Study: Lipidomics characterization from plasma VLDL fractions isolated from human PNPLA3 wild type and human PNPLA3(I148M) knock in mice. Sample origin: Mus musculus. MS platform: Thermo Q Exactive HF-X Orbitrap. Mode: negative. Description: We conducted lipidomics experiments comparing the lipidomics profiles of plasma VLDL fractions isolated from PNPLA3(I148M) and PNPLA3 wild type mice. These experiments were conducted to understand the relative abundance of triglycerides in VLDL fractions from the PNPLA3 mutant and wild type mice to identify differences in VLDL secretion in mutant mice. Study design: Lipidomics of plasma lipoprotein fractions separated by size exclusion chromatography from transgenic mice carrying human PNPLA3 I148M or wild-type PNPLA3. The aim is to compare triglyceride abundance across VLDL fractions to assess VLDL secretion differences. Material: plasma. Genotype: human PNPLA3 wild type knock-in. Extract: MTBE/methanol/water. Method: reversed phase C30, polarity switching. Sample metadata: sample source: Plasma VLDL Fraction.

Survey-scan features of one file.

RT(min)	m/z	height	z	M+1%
15.39	514.8938	1.1e5	-	-
15.39	588.8360	6.3e4	-	-
15.40	455.4111	7.2e4	-	-
15.40	235.9193	6.9e4	-	-
15.43	245.9891	9.6e4	-	-
15.43	499.4360	7.5e4	-	-
15.43	362.9415	7.1e4	-	-
15.43	793.6293	7.0e4	-	-
15.45	550.9450	6.4e4	-	-
15.45	301.5246	6.3e4	-	-
15.45	642.8069	6.3e4	-	-
15.46	357.1530	7.7e4	-	-
15.46	750.5450	7.1e4	-	-
15.46	709.6475	5.9e4	-	-
15.46	203.0601	5.6e4	-	-
15.48	371.9018	7.6e4	-	-
15.49	498.7860	1.8e5	-	-
15.49	455.1520	7.2e4	-	-
15.49	231.1103	6.9e4	-	-
15.49	844.6082	6.1e4	-	-
15.51	640.8110	7.9e4	-	-
15.51	396.8914	7.3e4	-	-
15.51	497.4592	5.5e4	-	-
15.52	552.9426	9.1e4	-	-
15.54	285.9093	1.0e5	-	-
15.55	414.1247	8.7e4	-	-
15.55	582.8821	7.6e4	-	-
15.55	539.5053	6.9e4	-	-
15.55	230.0977	5.8e4	-	-
15.57	249.9639	1.5e5	-	-
15.57	248.9373	1.3e5	-	-
15.57	280.0899	8.4e4	-	-
15.57	840.9465	6.9e4	-	-
15.58	312.9112	1.1e5	-	-
15.58	362.9415	7.2e4	-	-
15.58	634.8815	6.3e4	-	-
15.60	762.6030	6.1e4	-	-
15.60	219.0984	5.9e4	-	-
15.61	610.8430	7.4e4	-	-
15.61	399.9603	7.2e4	-	-
15.61	413.0906	6.7e4	-	-
15.63	393.9435	6.2e4	-	-
15.64	249.9639	1.6e5	-	-
15.64	329.1584	6.7e4	-	-
15.64	1029.8732	5.6e4	-	-
15.66	250.1602	8.1e4	-	-
15.66	315.0820	7.0e4	-	-
15.67	829.6460	8.1e4	-	-
15.67	227.0282	6.9e4	-	-
15.69	756.9454	8.7e4	-	-
15.70	248.7299	1.4e5	-	-
15.70	840.9464	6.6e4	-	-
15.70	231.0484	5.7e4	-	-
15.72	793.6306	7.0e4	-	-
15.74	248.9495	2.1e5	-	-
15.74	752.5606	7.2e4	-	-
15.76	239.9029	8.3e4	-	-
15.76	806.5931	8.2e4	-	-
15.76	455.1516	8.1e4	-	-
15.76	209.9265	7.7e4	-	-
15.77	471.9433	7.9e4	-	-
15.77	300.0817	7.6e4	-	-
15.79	552.9426	1.0e5	-	-
15.79	280.0900	8.0e4	-	-
15.79	231.1103	6.5e4	-	-
15.80	249.9637	1.5e5	-	-
15.80	685.5897	1.3e5	-	-
15.80	472.9358	7.6e4	-	-
15.80	616.8703	7.3e4	-	-
15.80	753.5765	6.8e4	-	-
15.82	803.6298	7.7e4	-	-
15.83	458.8946	7.2e4	-	-
15.83	457.1671	7.1e4	-	-
15.83	357.1531	7.1e4	-	-
15.85	455.4115	7.3e4	-	-
15.86	224.9602	1.2e5	-	-
15.86	582.8820	8.6e4	-	-
15.86	218.0782	8.0e4	-	-
15.86	439.8889	5.8e4	-	-
15.88	317.0968	1.0e5	-	-
15.88	428.1022	6.7e4	-	-
15.89	855.6612	2.1e5	1	47
15.89	342.0536	7.1e4	-	-
15.89	247.7948	7.0e4	-	-
15.89	719.5869	6.8e4	-	-
15.91	249.9639	2.0e5	-	-
15.91	554.8740	1.1e5	-	-
15.91	770.9617	1.1e5	-	-
15.91	482.9577	1.1e5	-	-
15.91	311.1692	1.0e5	-	-
15.91	455.1519	9.2e4	-	-
15.91	396.8916	8.8e4	-	-
15.91	772.9589	8.2e4	-	-
15.91	762.6023	8.1e4	-	-
15.91	562.8750	7.1e4	-	-
15.91	583.5303	6.7e4	-	-
15.92	248.9494	2.3e5	-	-
15.92	550.8806	1.2e5	-	-
15.92	484.9552	1.2e5	-	-
15.92	550.9451	1.0e5	-	-
15.92	582.9089	1.0e5	-	-
15.92	315.0820	8.8e4	-	-
15.92	466.9448	8.0e4	-	-
15.92	793.6291	8.0e4	-	-
15.92	610.8424	7.8e4	-	-
15.92	427.9718	7.6e4	-	-
15.92	658.8200	7.4e4	-	-
15.92	690.9555	7.3e4	-	-
15.92	216.1177	6.9e4	-	-
15.92	231.1101	6.8e4	-	-
15.92	427.1567	6.2e4	-	-
15.92	301.5257	5.6e4	-	-
15.94	358.0865	8.5e4	-	-
15.94	471.9432	7.6e4	-	-
15.94	744.5447	7.5e4	-	-
15.94	586.8385	7.1e4	-	-
15.95	225.8971	7.7e4	-	-
15.95	413.0907	7.7e4	-	-
15.95	508.8942	6.4e4	-	-
15.97	238.0079	9.4e4	-	-
15.97	313.0467	7.6e4	-	-
15.98	369.1032	9.9e4	-	-
15.98	231.0485	5.6e4	-	-
15.99	290.1196	8.8e4	-	-
15.99	386.1301	8.1e4	-	-
15.99	616.8704	6.8e4	-	-
15.99	230.0973	6.5e4	-	-
15.99	528.4701	6.0e4	-	-
16.01	224.9635	1.4e5	-	-
16.01	300.0817	9.1e4	-	-
16.01	590.8973	6.1e4	-	-
16.02	203.0600	8.8e4	-	-
16.02	301.1152	5.8e4	-	-
16.04	534.9314	7.9e4	-	-
16.07	536.8641	8.4e4	-	-
16.08	550.9446	8.5e4	-	-
16.08	372.9019	5.8e4	-	-
16.10	350.8676	7.4e4	-	-
16.10	562.8750	6.4e4	-	-
16.10	209.9265	5.8e4	-	-
16.11	248.9374	1.3e5	-	-
16.13	829.6457	1.1e5	-	-
16.13	500.9067	9.7e4	-	-
16.14	677.5458	1.1e5	-	-
16.14	248.8268	8.2e4	-	-
16.14	301.5257	6.3e4	-	-
16.14	634.8818	6.2e4	-	-
16.16	264.9344	8.8e4	-	-
16.16	762.6022	7.6e4	-	-
16.16	372.1272	7.0e4	-	-
16.16	212.9875	6.6e4	-	-
16.16	317.0965	6.5e4	-	-
16.16	313.0465	5.9e4	-	-
16.17	688.9576	1.1e5	-	-
16.19	609.5585	1.3e5	-	-
16.19	273.1206	8.0e4	-	-
16.19	610.8429	7.0e4	-	-
16.19	278.1110	6.7e4	-	-
16.19	658.8202	6.5e4	-	-
16.19	301.1152	6.0e4	-	-
16.20	249.2142	1.0e5	-	-
16.20	249.1182	9.1e4	-	-
16.21	357.1159	9.8e4	-	-
16.21	539.5053	7.3e4	-	-
16.21	484.9545	7.3e4	-	-
16.23	218.0780	7.7e4	-	-
16.23	247.7948	7.6e4	-	-
16.24	253.0894	7.0e4	-	-
16.24	793.6292	6.4e4	-	-
16.24	439.8890	5.9e4	-	-
16.29	840.9453	7.7e4	-	-
16.30	709.6477	9.6e4	-	-
16.30	231.0484	7.1e4	-	-
16.30	386.1299	6.2e4	-	-
16.32	317.9655	7.7e4	-	-
16.32	523.5097	6.9e4	-	-
16.33	262.9896	8.4e4	-	-
16.33	471.9434	7.6e4	-	-
16.35	312.9112	1.1e5	-	-
16.35	399.9599	6.7e4	-	-
16.35	540.9246	6.1e4	-	-
16.36	249.9639	1.5e5	-	-
16.36	235.9331	6.2e4	-	-
16.38	232.9319	1.1e5	-	-
16.38	227.0281	7.6e4	-	-
16.39	248.8266	8.4e4	-	-
16.39	349.8753	6.4e4	-	-
16.39	230.0975	6.3e4	-	-
16.41	414.1248	7.4e4	-	-
16.41	567.5371	5.6e4	-	-
16.42	306.9195	8.2e4	-	-
16.42	659.4667	5.9e4	-	-
16.45	350.8678	9.5e4	-	-
16.45	439.8893	6.2e4	-	-
16.47	346.9975	9.1e4	-	-
16.47	371.9017	8.7e4	-	-
16.47	640.8100	6.0e4	-	-
16.48	455.1517	8.2e4	-	-
16.48	288.9366	7.3e4	-	-
16.50	610.8430	7.6e4	-	-
16.50	602.8534	6.3e4	-	-
16.50	690.9557	6.2e4	-	-
16.51	249.0233	1.6e5	-	-
16.51	756.9457	8.3e4	-	-
16.51	262.9897	7.5e4	-	-
16.51	301.5261	7.0e4	-	-
16.51	454.4356	6.8e4	-	-
16.51	492.8562	6.7e4	-	-
16.53	339.9047	9.9e4	-	-
16.53	467.9480	6.3e4	-	-
16.54	279.0099	7.1e4	-	-
16.54	385.9387	5.5e4	-	-
16.56	425.4009	8.3e4	-	-
16.57	249.0100	1.5e5	-	-
16.57	231.1102	1.1e5	-	-
16.57	248.8308	1.0e5	-	-
16.57	225.8971	7.3e4	-	-
16.59	294.1794	8.1e4	-	-
16.64	355.0872	9.4e4	-	-
16.64	232.9318	8.0e4	-	-
16.64	528.4703	7.6e4	-	-
16.64	216.1178	7.6e4	-	-
16.64	551.5416	5.9e4	-	-
16.66	372.1273	9.9e4	-	-
16.66	262.9898	8.5e4	-	-
16.66	840.9454	8.0e4	-	-
16.66	306.9194	6.7e4	-	-
16.66	301.5243	5.9e4	-	-
16.67	500.9063	8.9e4	-	-
16.67	239.9029	7.5e4	-	-
16.69	230.0414	8.0e4	-	-
16.69	292.0905	7.8e4	-	-
16.69	523.5100	7.6e4	-	-
16.70	500.4388	7.9e4	-	-
16.70	468.4512	7.9e4	-	-
16.70	329.1585	7.8e4	-	-
16.70	218.0781	7.7e4	-	-
16.70	454.4356	7.3e4	-	-
16.70	230.0978	5.9e4	-	-
16.72	249.9639	2.0e5	-	-
16.72	311.1693	9.9e4	-	-
16.72	624.8601	9.9e4	-	-
16.72	248.8278	9.7e4	-	-
16.72	413.0910	8.7e4	-	-
16.72	472.9360	8.3e4	-	-
16.72	278.1110	7.8e4	-	-
16.73	231.0485	8.4e4	-	-
16.73	358.0869	8.2e4	-	-
16.73	203.0601	7.0e4	-	-
16.75	640.8107	6.1e4	-	-
16.76	209.9266	8.2e4	-	-
16.76	315.0820	7.5e4	-	-
16.78	249.9638	1.7e5	-	-
16.78	371.9017	7.7e4	-	-
16.78	311.0479	6.9e4	-	-
16.79	224.9601	1.3e5	-	-
16.79	248.9372	1.2e5	-	-
16.79	301.1153	9.2e4	-	-
16.79	762.6025	8.7e4	-	-
16.79	616.8708	5.8e4	-	-
16.81	287.0697	8.9e4	-	-
16.81	610.8428	6.6e4	-	-
16.82	357.1530	1.1e5	-	-
16.82	357.1166	9.0e4	-	-
16.83	202.9179	1.1e5	-	-
16.83	690.9549	5.5e4	-	-
16.85	1029.8719	7.0e4	-	-
16.86	231.1102	9.1e4	-	-
16.89	224.9641	1.4e5	-	-
16.89	840.9471	8.9e4	-	-
16.89	582.9088	7.7e4	-	-
16.91	500.9067	8.7e4	-	-
16.92	212.9108	2.1e5	-	-
16.94	232.9319	1.6e5	-	-
16.94	303.9141	1.6e5	-	-
16.94	248.7299	1.5e5	-	-
16.94	249.2139	1.3e5	-	-
16.94	285.9092	9.7e4	-	-
16.94	225.8970	9.7e4	-	-
16.94	455.4114	8.0e4	-	-
16.95	536.8641	9.5e4	-	-
16.95	399.9601	7.8e4	-	-
16.97	513.4524	8.1e4	-	-
16.97	386.1302	7.0e4	-	-
16.97	699.4985	6.2e4	-	-
16.97	457.1673	5.7e4	-	-
17.00	496.4833	6.3e4	-	-
17.03	224.9603	1.3e5	-	-
17.03	427.1562	6.1e4	-	-
17.04	249.0088	2.3e5	-	-
17.04	238.9319	7.8e4	-	-
17.04	241.0947	7.2e4	-	-
17.04	247.7947	7.2e4	-	-
17.06	455.1517	1.2e5	-	-
17.06	311.1693	9.9e4	-	-
17.06	550.9450	8.9e4	-	-
17.06	231.1102	8.1e4	-	-
17.06	1029.8733	6.4e4	-	-
17.07	249.1172	7.9e4	-	-
17.07	301.1154	7.9e4	-	-
17.07	472.9364	6.5e4	-	-
17.08	690.9562	8.1e4	-	-
17.08	313.0467	8.0e4	-	-
17.08	467.9481	7.0e4	-	-
17.08	553.5214	5.6e4	-	-
17.10	703.5926	1.0e5	-	-
17.10	230.0976	7.8e4	-	-
17.12	693.6530	1.3e5	-	-
17.12	550.8806	1.0e5	-	-
17.12	497.4589	9.7e4	-	-
17.12	216.1179	8.8e4	-	-
17.13	780.5927	6.1e4	-	-
17.15	421.9426	6.6e4	-	-
17.16	346.9975	8.4e4	-	-
17.17	285.9093	1.1e5	-	-
17.17	731.6219	1.0e5	-	-
17.17	770.9617	9.2e4	-	-
17.17	719.5872	7.6e4	-	-
17.17	540.9244	6.4e4	-	-
17.19	248.9366	1.3e5	-	-
17.20	484.9550	8.9e4	-	-
17.20	552.9426	8.0e4	-	-
17.20	306.9195	7.3e4	-	-
17.22	375.1641	6.0e4	-	-
17.22	371.1689	5.7e4	-	-
17.23	582.9095	7.6e4	-	-
17.26	443.1515	1.1e5	-	-
17.26	471.9434	8.5e4	-	-
17.26	540.5092	6.0e4	-	-
17.26	342.0534	5.8e4	-	-
17.28	228.9055	8.4e4	-	-
17.28	514.9220	5.8e4	-	-
17.29	551.5415	7.8e4	-	-
17.29	385.9393	6.7e4	-	-
17.29	582.8831	6.3e4	-	-
17.31	280.0900	1.1e5	-	-
17.31	455.4114	7.2e4	-	-
17.31	602.8542	6.4e4	-	-
17.31	247.9839	5.9e4	-	-
17.31	411.3847	5.6e4	-	-
17.32	362.9415	8.8e4	-	-
17.32	260.9160	5.7e4	-	-
17.34	224.9593	1.0e5	-	-
17.34	301.5239	7.0e4	-	-
17.34	535.9357	5.7e4	-	-
17.35	496.4832	9.1e4	-	-
17.35	300.0818	8.9e4	-	-
17.35	611.5614	8.4e4	-	-
17.35	550.9453	8.0e4	-	-
17.35	584.5335	6.2e4	-	-
17.37	248.8302	1.0e5	-	-
17.37	317.9657	8.5e4	-	-
17.38	278.1111	1.0e5	-	-
17.38	231.0486	7.0e4	-	-
17.38	230.0415	6.9e4	-	-
17.40	229.1079	6.4e4	-	-
17.41	468.4511	8.7e4	-	-
17.41	287.0696	8.1e4	-	-
17.41	209.9265	6.9e4	-	-
17.41	642.8074	6.8e4	-	-
17.41	454.4355	5.7e4	-	-
17.41	358.8993	5.7e4	-	-
17.43	273.1206	8.3e4	-	-
17.43	736.5860	6.1e4	-	-
17.44	329.1587	9.4e4	-	-
17.44	556.5020	7.7e4	-	-
17.44	551.5418	7.6e4	-	-
17.44	512.4778	7.5e4	-	-
17.44	241.0948	7.4e4	-	-
17.46	249.1183	1.0e5	-	-
17.47	427.1567	7.9e4	-	-
17.47	311.0479	7.2e4	-	-
17.47	582.9087	6.9e4	-	-
17.48	228.9054	1.0e5	-	-
17.48	637.5900	9.8e4	-	-
17.50	652.8292	1.1e5	-	-
17.50	690.9553	8.0e4	-	-
17.51	840.9460	9.7e4	-	-
17.51	709.6470	9.6e4	-	-
17.51	793.6293	8.4e4	-	-
17.51	386.1300	8.2e4	-	-
17.51	301.5244	7.5e4	-	-
17.53	640.8102	7.4e4	-	-
17.54	439.8894	8.7e4	-	-
17.54	362.9414	6.8e4	-	-
17.56	218.0781	9.0e4	-	-
17.56	399.9604	8.8e4	-	-
17.56	466.9450	7.5e4	-	-
17.57	582.8823	7.2e4	-	-
17.57	235.9192	6.5e4	-	-
17.59	496.4825	7.8e4	-	-
17.59	239.9028	6.4e4	-	-
17.60	457.1668	6.2e4	-	-
17.62	610.8422	8.2e4	-	-
17.63	983.8403	1.3e5	-	-
17.65	294.1796	5.6e4	-	-
17.66	262.9896	9.9e4	-	-
17.66	500.9066	9.1e4	-	-
17.66	315.0820	8.0e4	-	-
17.66	624.8607	7.9e4	-	-
